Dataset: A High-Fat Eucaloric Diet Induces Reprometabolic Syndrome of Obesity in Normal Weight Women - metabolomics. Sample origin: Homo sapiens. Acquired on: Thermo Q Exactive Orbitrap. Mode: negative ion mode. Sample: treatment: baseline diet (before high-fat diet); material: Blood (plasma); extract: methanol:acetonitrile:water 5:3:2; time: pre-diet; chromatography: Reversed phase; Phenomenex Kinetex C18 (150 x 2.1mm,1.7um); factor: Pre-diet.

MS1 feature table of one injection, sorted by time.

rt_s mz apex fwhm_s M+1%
131 112.050 2.3e5 5 -
131 106.036 1.6e5 8 -
131 91.020 1.4e5 1 -
131 817.581 1.4e5 15 -
131 215.105 1.3e5 2 -
131 421.300 9.3e4 25 -
131 413.166 2.2e5 8 -
131 504.164 2.0e5 8 -
131 225.149 1.1e5 3 -
131 751.547 6.2e4 8 -
132 91.021 3.7e5 1 -
132 297.047 2.1e5 2 -
132 253.181 1.5e5 3 -
132 506.137 7.3e4 15 -
133 255.197 2.2e5 6 -
133 307.194 2.1e5 15 -
133 404.292 1.8e5 12 -
133 353.209 1.6e5 12 -
133 545.264 1.4e5 23 -
133 87.839 1.2e5 3 -
133 467.252 1.0e5 28 -
133 505.160 1.0e5 9 -
133 531.249 1.0e5 23 -
133 793.584 9.7e4 24 -
133 343.268 8.5e4 17 -
133 653.359 8.3e4 4 -
133 858.526 7.6e4 10 -
133 411.385 7.4e4 5 -
133 387.294 7.3e4 3 -
133 87.951 6.8e4 13 -
133 329.234 6.8e4 5 -
133 536.381 6.4e4 3 -
133 381.196 6.1e4 7 -
133 722.514 3.0e5 19 52
133 241.181 2.3e5 9 -
133 772.530 1.0e5 18 57
133 595.495 9.1e4 11 -
133 818.591 8.8e4 27 -
133 375.319 5.6e4 2 -
133 437.291 3.0e5 2 38
133 315.254 1.0e5 5 -
133 169.061 7.8e4 6 -
133 323.223 7.3e4 4 -
133 84.020 7.0e4 6 -
133 450.298 6.3e4 6 -
134 405.305 3.1e5 13 -
134 521.388 1.3e5 8 49
134 115.014 1.1e5 4 -
134 367.225 1.0e5 14 -
134 141.066 9.4e4 6 -
134 299.223 8.9e4 3 -
134 149.054 8.0e4 2 -
134 190.109 7.8e4 3 -
134 126.030 7.7e4 7 -
134 246.100 7.3e4 2 -
134 612.407 7.0e4 5 -
134 162.086 6.7e4 2 -
134 752.559 5.9e4 5 -
134 453.323 1.2e5 2 -
134 501.435 1.4e5 2 -
134 477.344 1.2e5 2 -
134 337.239 6.3e4 5 -
135 239.126 1.1e5 1 -
135 481.354 9.3e4 3 -
135 139.061 6.6e4 2 -
135 215.093 8.2e4 3 -
135 267.197 6.0e4 4 -
135 237.149 2.0e5 2 -
135 295.228 1.5e5 4 -
135 293.213 7.7e4 3 -
136 87.839 1.1e5 1 -
136 728.552 1.1e5 17 -
136 221.154 8.4e4 2 -
136 612.385 5.5e4 3 -
136 271.228 3.3e5 3 -
136 535.406 5.9e4 3 -
136 216.854 4.9e4 4 -
136 243.197 2.9e5 7 -
136 341.174 2.0e5 12 -
136 449.295 1.9e5 10 -
136 611.405 1.4e5 7 -
136 363.255 9.5e4 3 -
136 406.308 7.9e4 14 -
136 587.239 7.1e4 10 -
136 507.369 6.9e4 3 -
136 375.319 6.5e4 3 -
137 343.171 1.0e5 9 -
137 793.548 9.8e4 13 -
137 804.575 5.4e4 2 -
137 779.566 5.5e4 3 -
137 87.839 1.1e5 1 -
137 431.319 9.3e4 6 -
138 87.019 4.6e4 3 -
138 549.290 8.9e4 14 -
139 166.040 3.6e5 2 -
139 149.009 1.9e5 2 -
139 387.098 1.2e5 1 -
139 198.158 7.4e4 2 -
139 149.035 7.3e4 4 -
139 313.239 2.8e5 5 -
139 177.041 7.5e4 4 -
139 551.363 6.2e4 4 -
140 111.055 2.1e5 16 -
140 279.112 1.3e5 3 -
140 141.066 1.1e5 9 -
140 263.105 9.9e4 2 -
140 617.483 8.3e4 13 -
140 290.116 6.3e4 2 -
140 223.170 3.4e5 2 -
140 365.264 2.3e5 9 -
140 468.235 1.3e5 19 -
140 611.405 7.6e4 2 -
140 536.381 7.5e4 6 -
141 84.019 9.4e4 8 -
141 126.066 9.3e4 15 -
141 106.047 7.2e4 3 -
141 363.255 6.7e4 2 -
141 347.263 6.6e4 3 -
142 701.535 9.8e4 26 -
142 283.228 9.6e4 6 -
142 175.081 7.8e4 5 -
142 84.021 5.6e4 2 -
142 409.262 1.4e5 21 -
142 545.210 7.1e4 11 -
142 171.102 6.9e4 3 -
143 211.170 2.9e5 2 -
143 617.063 1.2e5 1 -
143 481.303 8.0e4 4 -
143 793.550 7.7e4 13 -
143 290.116 7.3e4 3 -
143 112.039 7.0e4 4 -
143 116.931 6.1e4 11 -
143 175.098 3.2e5 8 -
143 110.071 2.3e5 15 -
143 257.212 2.0e5 6 -
143 163.098 1.7e5 14 -
143 160.087 1.5e5 14 -
143 228.108 1.1e5 5 -
143 211.098 1.1e5 5 -
143 217.120 1.1e5 5 -
143 282.148 9.4e4 3 -
143 217.109 8.9e4 4 -
143 208.062 8.9e4 7 -
143 135.038 8.3e4 3 -
143 172.087 8.0e4 5 -
144 253.085 9.4e4 7 -
144 124.058 9.1e4 30 -
144 146.024 6.3e4 6 -
144 481.354 9.8e4 2 -
144 389.258 1.2e5 13 -
144 513.238 1.1e5 25 -
145 267.158 2.2e5 2 -
145 377.274 1.3e5 39 -
145 216.125 1.1e5 3 -
145 124.014 1.0e5 7 -
145 206.104 8.7e4 5 -
145 136.087 7.4e4 4 -
145 169.061 7.1e4 9 -
145 299.259 2.4e5 5 -
145 275.202 1.1e5 1 -
145 94.028 9.8e4 26 -
146 319.143 1.4e5 23 -
146 361.278 1.3e5 34 -
146 463.344 1.3e5 11 -
146 255.136 1.1e5 9 -
146 268.096 1.0e5 9 -
146 317.127 1.0e5 4 -
146 240.089 1.0e5 9 -
146 213.097 8.6e4 8 -
146 294.148 8.3e4 4 -
146 495.318 7.9e4 4 -
146 267.137 7.8e4 3 -
146 471.264 3.7e5 18 -
146 779.518 2.0e5 14 76
146 509.261 1.8e5 16 -
146 527.254 1.8e5 22 -
146 492.282 1.8e5 23 -
146 521.259 1.7e5 26 -
146 535.274 1.5e5 24 -
146 472.259 1.1e5 9 -
146 728.552 8.9e4 6 -
146 509.362 7.8e4 8 -
146 551.363 7.4e4 3 -
146 116.931 6.9e4 6 -
146 465.359 6.6e4 4 -
146 617.483 6.5e4 4 -
146 229.121 2.2e5 9 -
146 131.060 1.9e5 16 -
146 265.121 1.8e5 3 -
146 201.097 1.5e5 17 -
146 245.116 1.1e5 7 -
146 226.092 1.1e5 9 -
146 192.088 9.9e4 15 -
146 139.070 9.4e4 3 -
146 295.143 8.6e4 4 -
146 139.061 8.3e4 7 -
146 214.084 7.4e4 3 -
146 220.084 6.6e4 2 -
146 214.109 3.6e5 13 -
146 299.202 1.8e5 2 -
146 178.073 1.1e5 22 -
146 228.125 9.4e4 7 -
147 101.023 9.3e4 2 -
147 212.057 6.5e4 8 -
147 446.242 1.1e5 23 -
147 177.041 9.0e4 3 -
147 106.010 5.5e4 2 -
147 165.040 2.5e5 3 -
147 240.059 1.2e5 2 -
147 241.057 8.6e4 1 -
148 223.028 1.3e5 2 -
148 525.202 3.4e5 24 -
148 483.369 1.0e5 6 -
148 549.290 7.7e4 3 -
148 382.333 1.3e5 4 -
149 147.055 1.5e5 10 -
149 154.040 9.3e4 13 -
149 256.095 7.0e4 5 -
149 251.202 2.2e5 2 -
149 75.007 1.0e5 31 -
149 375.319 9.5e4 7 -
149 159.938 8.1e4 6 -
149 216.854 8.0e4 2 -
149 116.931 7.8e4 6 -
149 84.019 7.1e4 12 -
149 116.924 5.9e4 2 -
149 389.258 1.0e5 2 -
149 535.406 9.4e4 11 -
149 536.381 8.9e4 8 -
149 294.111 8.2e4 3 -
149 392.291 8.0e4 2 -
149 129.975 8.0e4 2 -
149 417.303 7.8e4 7 -
149 185.066 7.4e4 6 -
149 146.965 6.2e4 6 -
150 176.093 3.6e5 13 -
150 197.083 3.2e5 13 -
150 253.121 2.7e5 5 -
150 199.098 2.3e5 5 -
150 148.087 1.4e5 15 -
150 256.132 1.1e5 13 -
150 209.083 9.6e4 2 -
150 211.098 9.2e4 6 -
150 295.143 9.2e4 2 -
150 244.120 8.3e4 4 -
150 100.003 8.2e4 5 -
150 188.082 8.2e4 2 -
150 168.056 6.7e4 2 -
150 164.082 3.3e5 17 -
150 267.137 6.0e4 3 -
150 267.112 1.3e5 17 -
150 238.110 1.3e5 26 -
150 362.286 6.5e4 3 -
151 387.294 9.2e4 21 -
151 97.328 6.6e4 4 -
151 271.228 2.2e5 7 -
151 431.318 9.7e4 3 -
151 465.359 1.4e5 3 -
151 217.120 9.3e4 6 -
151 437.328 9.2e4 5 -
151 294.148 7.8e4 5 -
151 320.138 7.4e4 4 -
151 309.122 6.7e4 3 -
152 149.082 3.7e5 13 -
152 241.121 3.1e5 5 -
152 202.109 2.9e5 13 -
152 607.514 2.6e5 2 -
152 203.093 2.6e5 8 -
152 226.110 2.2e5 5 -
152 280.132 2.0e5 5 -
152 305.127 1.8e5 10 -
152 268.132 1.8e5 5 -
152 219.088 1.7e5 11 -
152 685.491 1.5e5 2 -
152 137.082 1.5e5 16 -
152 290.116 1.2e5 15 -
152 245.116 1.1e5 12 -
152 323.223 1.1e5 1 -
152 189.097 9.7e4 11 -
152 228.108 9.6e4 6 -
152 77.013 9.3e4 14 -
152 332.138 9.1e4 15 -
152 141.066 8.7e4 4 -
152 232.120 8.2e4 6 -
152 87.044 7.3e4 8 -
152 724.528 6.0e4 5 -
152 115.029 3.5e5 5 -
152 187.098 3.5e5 10 -
152 174.066 3.1e5 13 -
152 218.104 2.6e5 5 -
152 176.082 2.1e5 13 -
152 170.071 2.1e5 13 -
152 129.045 2.0e5 5 -
152 192.077 1.9e5 16 -
152 242.105 1.8e5 17 -
152 190.109 1.7e5 5 -
152 213.078 1.7e5 13 -
152 276.100 1.6e5 11 -
152 236.094 1.5e5 13 -
152 208.062 1.3e5 4 -
152 190.062 1.3e5 18 -
152 246.100 1.2e5 62 -
152 231.089 1.2e5 23 -
152 296.127 1.2e5 22 -
152 284.127 1.1e5 15 -
152 214.084 1.1e5 7 -
152 205.109 9.7e4 17 -
152 168.077 9.3e4 2 -
152 211.081 9.2e4 6 -
152 220.084 8.6e4 4 -
152 125.071 8.2e4 4 -
152 221.104 8.1e4 2 -
152 334.154 7.2e4 3 -
152 318.123 7.1e4 3 -
152 118.003 7.0e4 2 -
152 418.344 8.1e4 4 -
153 171.102 1.8e5 3 -
153 239.202 1.6e5 3 -
153 451.292 4.8e4 3 -
154 817.581 6.0e4 3 -
154 161.913 5.8e4 3 -
154 443.317 1.4e5 4 -
154 526.203 1.4e5 23 -
154 157.086 1.0e5 4 -
154 171.138 9.8e4 9 -
154 116.931 8.8e4 3 -
154 389.258 8.7e4 4 -
154 785.671 8.1e4 3 -
154 373.278 7.7e4 3 -
154 472.259 7.3e4 3 -
154 313.239 1.7e5 2 -
155 92.032 1.7e5 6 -
155 149.035 1.0e5 7 -
155 139.069 8.1e4 6 -
155 116.034 7.8e4 5 -
155 169.061 7.7e4 6 -
155 217.120 7.2e4 3 -
155 728.552 9.3e4 7 -
155 495.318 6.9e4 6 -
155 143.070 6.2e4 3 -
155 146.024 5.8e4 3 -
157 112.039 8.2e4 10 -
157 118.003 6.9e4 2 -
157 106.036 3.3e5 9 -
157 186.086 1.0e5 5 -
157 317.127 9.8e4 5 -
157 106.010 9.1e4 8 -
157 255.136 6.3e4 3 -
157 633.529 9.5e4 1 -
157 244.120 9.0e4 4 -
157 218.068 7.9e4 6 -
157 172.087 7.3e4 3 -
157 232.120 6.8e4 3 -
157 155.045 6.2e4 2 -
158 258.100 1.1e5 8 -
158 535.402 8.0e4 9 -
158 205.109 7.6e4 2 -
158 168.056 7.2e4 4 -
158 185.070 7.2e4 6 -
158 419.317 6.6e4 7 -
158 295.189 2.3e5 2 -
158 635.475 2.1e5 2 -
158 273.207 2.0e5 2 -
158 281.127 1.1e5 12 -
158 168.077 8.9e4 9 -
158 141.019 7.3e4 6 -
158 175.081 7.2e4 3 -
158 178.081 6.7e4 3 -
158 154.040 6.6e4 2 -
159 311.296 3.0e5 5 -
159 136.890 2.9e5 10 -
159 587.340 1.3e5 5 -
159 116.924 1.1e5 9 -
159 135.894 1.1e5 10 -
159 109.003 1.0e5 3 -
159 212.069 9.4e4 6 -
159 221.104 9.2e4 5 -
159 106.069 8.8e4 3 -
159 256.132 8.7e4 4 -
159 294.111 8.4e4 6 -
159 186.067 7.9e4 4 -
159 189.097 7.5e4 3 -
159 205.966 7.4e4 3 -
159 108.046 7.3e4 4 -
159 206.068 7.2e4 7 -
159 259.095 7.1e4 5 -
159 128.024 7.0e4 2 -
159 273.111 6.8e4 2 -
160 299.223 1.8e5 2 -
160 209.083 9.6e4 4 -
160 185.065 7.6e4 5 -
160 583.513 3.7e5 2 45
160 321.205 1.3e5 2 -
160 239.060 2.7e5 3 -
160 511.401 1.0e5 2 -
160 207.105 7.5e4 8 -
160 492.283 6.9e4 2 -
161 87.839 1.2e5 5 -
161 284.127 1.0e5 6 -
161 481.303 9.1e4 9 -
